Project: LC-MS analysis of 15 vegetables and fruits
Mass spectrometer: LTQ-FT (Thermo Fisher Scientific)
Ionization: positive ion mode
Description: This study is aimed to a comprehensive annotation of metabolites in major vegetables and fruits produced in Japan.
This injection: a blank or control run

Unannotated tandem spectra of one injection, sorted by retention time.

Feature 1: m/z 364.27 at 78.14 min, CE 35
m/z 106.93 6; 108.93 9; 122.99 7; 126.96 8; 133.19 7; 135.11 10; 140.70 7; 151.10 11; 161.01 7; 180.97 9; 183.16 18; 193.21 7; 195.08 12; 231.14 9; 233.09 6; 234.26 9; 235.95 6; 236.99 7; 238.15 10; 241.28 6; 252.16 9; 269.01 12; 275.16 6; 296.76 7; 301.30 6; 306.23 13; 308.33 17; 321.07 7; 322.84 11; 326.56 8; 328.60 7; 333.19 8; 346.19 100; 347.12 33; 354.46 9; 355.50 43

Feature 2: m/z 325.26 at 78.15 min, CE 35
m/z 108.90 4; 159.00 2; 169.03 3; 171.05 3; 185.02 2; 197.08 2; 207.00 2; 211.17 3; 213.02 4; 247.16 10; 266.97 2; 268.15 22; 269.16 100; 279.27 3; 283.29 2; 289.19 4; 307.12 42

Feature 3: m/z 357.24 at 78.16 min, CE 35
m/z 196.94 2; 209.11 3; 245.19 5; 263.22 10; 297.40 3; 315.16 3; 315.83 6; 321.22 5; 325.15 2; 339.22 100

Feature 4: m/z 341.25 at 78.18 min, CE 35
m/z 307.31 4; 325.17 100

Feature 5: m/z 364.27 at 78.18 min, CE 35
m/z 107.04 12; 108.84 10; 127.06 14; 129.01 8; 130.77 13; 135.01 16; 140.77 7; 154.96 8; 156.90 7; 164.86 19; 167.12 9; 179.03 7; 189.13 8; 191.04 9; 194.98 8; 217.27 8; 219.31 18; 226.11 8; 267.00 8; 277.43 38; 292.07 7; 296.96 7; 301.40 8; 306.16 7; 307.08 20; 321.01 17; 322.94 25; 328.49 10; 329.27 7; 332.92 33; 338.82 8; 343.76 26; 346.19 100; 347.10 47; 348.21 11; 355.51 40

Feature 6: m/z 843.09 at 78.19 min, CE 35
m/z 238.01 24; 343.18 17; 351.48 26; 433.14 17; 535.60 9; 538.67 16; 582.40 38; 626.37 9; 640.12 23; 655.40 45; 666.39 30; 730.50 28; 736.13 20; 752.53 18; 760.31 52; 761.25 84; 787.04 12; 796.58 27; 806.53 12; 824.42 33; 825.87 8; 826.91 100

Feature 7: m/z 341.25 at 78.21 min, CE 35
m/z 307.25 3; 325.18 100

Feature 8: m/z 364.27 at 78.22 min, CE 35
m/z 108.90 17; 112.94 13; 120.99 11; 123.06 9; 160.86 14; 162.88 9; 169.24 18; 175.18 9; 191.10 11; 203.91 8; 206.95 10; 221.12 11; 223.16 24; 236.98 13; 238.77 20; 240.32 13; 276.98 9; 284.09 10; 301.12 12; 307.21 8; 313.58 8; 317.31 14; 319.57 11; 321.21 31; 322.33 19; 323.05 16; 328.12 31; 329.07 24; 332.93 35; 336.25 16; 337.44 8; 340.16 11; 344.99 15; 346.04 100; 347.10 46; 354.74 21

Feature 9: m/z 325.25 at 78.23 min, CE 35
m/z 108.95 4; 123.13 3; 143.01 3; 144.95 2; 151.04 3; 155.00 2; 156.97 3; 165.00 2; 168.92 3; 170.97 6; 181.00 3; 184.96 4; 209.16 3; 211.16 3; 212.06 4; 213.13 3; 225.12 2; 247.20 9; 267.32 5; 268.14 30; 269.13 100; 283.07 3; 289.17 3; 307.18 44; 308.51 3

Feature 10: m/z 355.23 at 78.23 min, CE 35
m/z 243.15 2; 267.08 5; 282.27 2; 297.12 2; 309.09 3; 313.86 45; 319.18 5; 327.21 4; 331.73 5; 337.20 100

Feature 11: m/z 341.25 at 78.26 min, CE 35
m/z 307.28 4; 325.16 100

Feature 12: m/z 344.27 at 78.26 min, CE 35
m/z 298.16 3; 308.21 3; 326.17 100; 327.13 3

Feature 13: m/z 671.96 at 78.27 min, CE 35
m/z 220.97 15; 309.39 26; 324.48 10; 329.11 12; 336.95 30; 356.32 10; 365.31 16; 383.14 25; 392.12 14; 396.96 19; 401.91 8; 410.48 10; 415.23 32; 451.26 28; 455.32 12; 465.47 18; 472.84 14; 476.16 8; 493.25 23; 513.11 28; 542.05 12; 554.73 25; 558.31 20; 585.25 14; 589.81 15; 597.40 23; 613.36 8; 626.28 11; 629.48 11; 633.45 20; 635.02 9; 636.12 31; 637.28 11; 648.91 26; 653.35 100; 654.06 84

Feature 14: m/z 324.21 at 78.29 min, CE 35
m/z 212.06 3; 268.11 100

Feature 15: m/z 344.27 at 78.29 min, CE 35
m/z 308.18 4; 326.23 100; 327.07 4

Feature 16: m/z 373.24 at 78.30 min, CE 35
m/z 120.89 4; 122.96 7; 136.80 4; 145.15 5; 162.99 4; 173.07 8; 183.00 7; 196.96 4; 203.14 6; 214.26 7; 241.14 7; 242.67 9; 253.25 7; 258.52 5; 259.36 7; 265.27 9; 270.67 4; 279.20 32; 281.22 20; 283.26 57; 284.33 20; 293.60 7; 319.43 8; 324.15 5; 327.33 11; 329.43 7; 330.66 9; 331.58 9; 337.18 33; 345.39 9; 349.80 5; 354.20 12; 355.20 100; 356.08 10; 357.04 5; 363.96 13

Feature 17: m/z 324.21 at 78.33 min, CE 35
m/z 212.15 3; 268.12 100

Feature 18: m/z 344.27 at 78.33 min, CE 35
m/z 308.16 3; 326.18 100; 327.17 4

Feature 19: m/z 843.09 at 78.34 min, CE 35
m/z 286.25 19; 329.09 100; 334.03 34; 395.34 17; 417.13 21; 443.46 47; 473.32 52; 477.20 22; 486.66 9; 496.93 25; 517.23 25; 529.36 47; 572.25 38; 757.63 51; 768.57 21; 780.08 51; 784.12 25; 788.82 54; 796.64 48; 801.93 51; 823.47 44; 824.31 42; 825.21 64; 843.36 21

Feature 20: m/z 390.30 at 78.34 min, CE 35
m/z 323.14 3; 341.25 100; 355.14 5; 358.96 15; 372.14 4; 373.16 6

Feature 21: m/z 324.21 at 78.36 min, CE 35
m/z 212.10 4; 268.20 100

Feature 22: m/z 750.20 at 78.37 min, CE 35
m/z 252.96 6; 315.48 6; 352.48 21; 381.55 11; 386.25 34; 397.39 4; 399.19 31; 411.41 4; 448.37 4; 457.67 17; 460.32 10; 473.42 12; 484.29 20; 507.40 10; 529.32 16; 544.03 28; 575.45 13; 605.55 12; 611.21 5; 621.26 8; 644.32 12; 650.76 18; 662.88 4; 676.65 9; 682.98 11; 691.61 16; 703.84 8; 715.24 8; 716.58 3; 731.28 55; 732.58 100; 740.72 33; 749.86 16

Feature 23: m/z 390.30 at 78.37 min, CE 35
m/z 323.09 2; 341.19 100; 354.42 2; 355.14 3; 359.11 10; 372.28 4; 373.20 3

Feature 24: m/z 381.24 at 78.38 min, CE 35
m/z 151.05 3; 215.08 2; 259.11 3; 269.19 3; 277.21 3; 293.12 2; 295.25 6; 308.09 2; 309.25 19; 310.33 2; 311.25 2; 312.31 3; 319.24 3; 325.16 8; 337.13 6; 339.14 2; 341.17 3; 341.87 22; 347.10 4; 351.33 4; 358.15 3; 359.67 2; 362.04 2; 365.27 100; 366.34 8

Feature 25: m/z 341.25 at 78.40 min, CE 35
m/z 120.94 2; 248.32 2; 293.09 3; 300.41 2; 324.21 100

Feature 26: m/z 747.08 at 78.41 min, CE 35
m/z 288.38 17; 292.99 6; 299.32 6; 309.06 7; 317.08 4; 333.12 10; 345.16 3; 384.18 13; 399.26 4; 402.27 5; 441.93 12; 455.36 5; 464.76 12; 484.41 16; 502.44 9; 512.22 27; 543.37 7; 588.32 14; 616.27 5; 651.28 4; 653.31 8; 658.63 13; 673.05 12; 680.44 5; 700.45 9; 702.82 7; 705.71 4; 710.62 8; 711.60 18; 720.35 40; 728.46 100; 729.47 41

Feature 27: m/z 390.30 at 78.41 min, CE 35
m/z 341.22 100; 355.14 5; 359.11 13; 372.17 6; 373.12 4

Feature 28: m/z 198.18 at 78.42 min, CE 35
m/z 66.87 17; 68.91 49; 70.82 10; 71.90 16; 78.86 16; 80.83 45; 82.80 100; 84.95 8; 85.93 16; 90.91 3; 92.89 33; 94.88 33; 96.11 9; 96.84 81; 99.94 30; 104.95 5; 106.21 3; 106.98 49; 109.01 8; 110.83 39; 114.08 28; 120.85 48; 123.04 4; 124.02 4; 124.99 16; 128.03 27; 135.05 14; 137.98 8; 139.04 12; 140.18 2; 142.01 10; 156.10 12; 163.13 13; 180.03 21; 181.10 11; 198.13 3

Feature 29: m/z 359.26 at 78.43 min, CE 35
m/z 133.07 2; 150.75 2; 211.01 3; 245.26 2; 247.33 8; 251.16 12; 261.36 3; 265.31 7; 313.12 2; 314.90 3; 323.21 8; 331.31 2; 341.29 100; 349.91 5

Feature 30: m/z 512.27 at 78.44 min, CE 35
m/z 214.75 5; 233.29 9; 238.95 4; 241.06 9; 251.99 16; 258.97 7; 279.01 4; 283.28 13; 296.04 7; 313.16 4; 336.24 15; 367.89 4; 369.23 5; 378.50 6; 400.12 4; 409.27 9; 426.98 13; 436.98 5; 437.97 3; 440.08 10; 444.23 7; 449.93 3; 452.56 4; 454.24 11; 465.83 7; 468.89 17; 470.88 4; 474.35 9; 476.20 8; 491.45 6; 493.68 19; 494.81 100; 495.52 5; 498.68 12; 502.82 18; 509.96 5

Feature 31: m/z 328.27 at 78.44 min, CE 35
m/z 111.03 4; 128.93 3; 142.97 2; 143.95 2; 156.06 3; 200.03 3; 214.09 3; 228.02 3; 249.21 4; 250.21 6; 251.40 2; 268.13 3; 282.24 11; 283.33 3; 292.35 4; 293.13 2; 296.14 3; 300.17 2; 310.22 100; 311.18 8; 328.25 4

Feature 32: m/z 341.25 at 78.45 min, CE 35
m/z 120.97 2; 135.07 2; 217.85 2; 248.36 4; 324.24 100

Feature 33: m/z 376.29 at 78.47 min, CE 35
m/z 112.67 4; 121.12 7; 125.12 13; 126.96 12; 140.77 6; 149.05 4; 182.20 5; 187.20 5; 189.08 9; 202.72 8; 227.12 18; 235.98 9; 237.14 10; 245.10 8; 252.73 9; 261.92 6; 276.85 7; 290.17 5; 303.26 9; 305.50 31; 308.43 27; 313.20 18; 316.17 5; 317.33 4; 320.27 6; 326.96 28; 330.37 9; 335.00 22; 335.70 5; 341.11 73; 344.15 5; 345.34 4; 347.22 11; 348.93 4; 358.41 89; 359.19 100

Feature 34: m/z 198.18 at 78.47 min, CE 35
m/z 66.87 18; 68.87 47; 70.81 12; 71.84 19; 78.93 19; 80.95 46; 82.83 100; 84.02 5; 84.78 5; 85.88 20; 92.97 48; 94.92 42; 96.24 10; 96.92 83; 99.26 9; 99.99 30; 104.82 5; 106.90 60; 109.03 12; 110.05 8; 110.97 31; 113.87 27; 121.02 45; 123.00 5; 124.08 9; 125.02 26; 128.04 32; 134.96 13; 137.04 5; 139.04 10; 142.06 13; 155.93 11; 156.87 6; 162.89 9; 180.12 16; 181.12 10

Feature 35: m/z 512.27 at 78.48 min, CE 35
m/z 158.21 9; 177.33 7; 186.99 7; 204.66 6; 241.44 15; 253.17 5; 273.10 11; 279.12 26; 298.01 6; 314.91 8; 335.35 5; 337.24 11; 365.21 11; 375.90 10; 381.22 9; 382.35 14; 385.45 5; 386.10 7; 400.33 23; 410.80 5; 435.11 20; 442.41 11; 443.31 14; 449.52 16; 459.46 8; 467.44 7; 468.43 20; 469.05 14; 474.06 20; 476.00 12; 480.11 7; 481.36 11; 493.54 16; 494.22 34; 495.09 100; 503.20 13

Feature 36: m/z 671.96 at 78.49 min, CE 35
m/z 225.25 20; 262.41 15; 309.23 14; 321.56 49; 327.43 13; 353.11 17; 364.39 12; 367.35 25; 415.23 16; 424.28 20; 441.23 17; 453.15 21; 455.25 53; 459.22 17; 467.24 38; 473.07 64; 499.47 13; 523.79 25; 542.48 24; 551.06 17; 558.66 15; 564.44 41; 567.92 14; 573.39 16; 582.25 13; 592.68 35; 609.38 20; 620.09 10; 628.13 34; 630.79 35; 635.28 49; 653.23 100; 654.03 59; 654.91 43; 662.73 53; 671.66 19

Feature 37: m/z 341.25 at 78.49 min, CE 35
m/z 121.03 3; 247.23 2; 248.28 3; 306.24 5; 324.16 100

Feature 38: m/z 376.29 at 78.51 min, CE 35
m/z 123.02 4; 127.02 30; 136.04 7; 152.38 5; 155.20 5; 185.08 5; 187.01 6; 197.23 4; 203.86 6; 226.08 4; 236.05 5; 239.13 7; 250.21 8; 252.08 9; 255.09 4; 275.37 8; 276.41 12; 290.38 10; 293.26 4; 295.37 5; 301.55 13; 305.27 35; 308.91 22; 313.52 4; 320.12 7; 326.96 14; 330.26 24; 340.51 21; 341.28 71; 345.43 11; 353.40 10; 358.18 53; 359.12 100; 362.31 5; 366.47 17; 369.83 15

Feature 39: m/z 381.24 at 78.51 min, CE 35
m/z 308.29 26; 321.13 2; 323.31 4; 337.45 4; 339.68 5; 345.42 3; 349.13 3; 353.26 3; 363.25 100; 364.35 4; 371.80 5

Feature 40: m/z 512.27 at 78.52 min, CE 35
m/z 172.77 9; 177.00 13; 187.15 15; 198.98 23; 234.89 11; 250.97 10; 258.20 15; 261.47 11; 265.02 42; 268.27 15; 279.84 9; 285.21 15; 308.19 15; 322.24 8; 325.38 14; 337.06 34; 338.55 14; 348.41 19; 372.19 10; 382.47 14; 384.35 10; 411.40 27; 438.55 26; 449.47 12; 453.34 30; 465.41 11; 466.18 19; 468.60 37; 469.70 15; 476.37 12; 484.44 18; 493.22 8; 494.12 90; 495.01 100; 495.62 10; 503.53 29
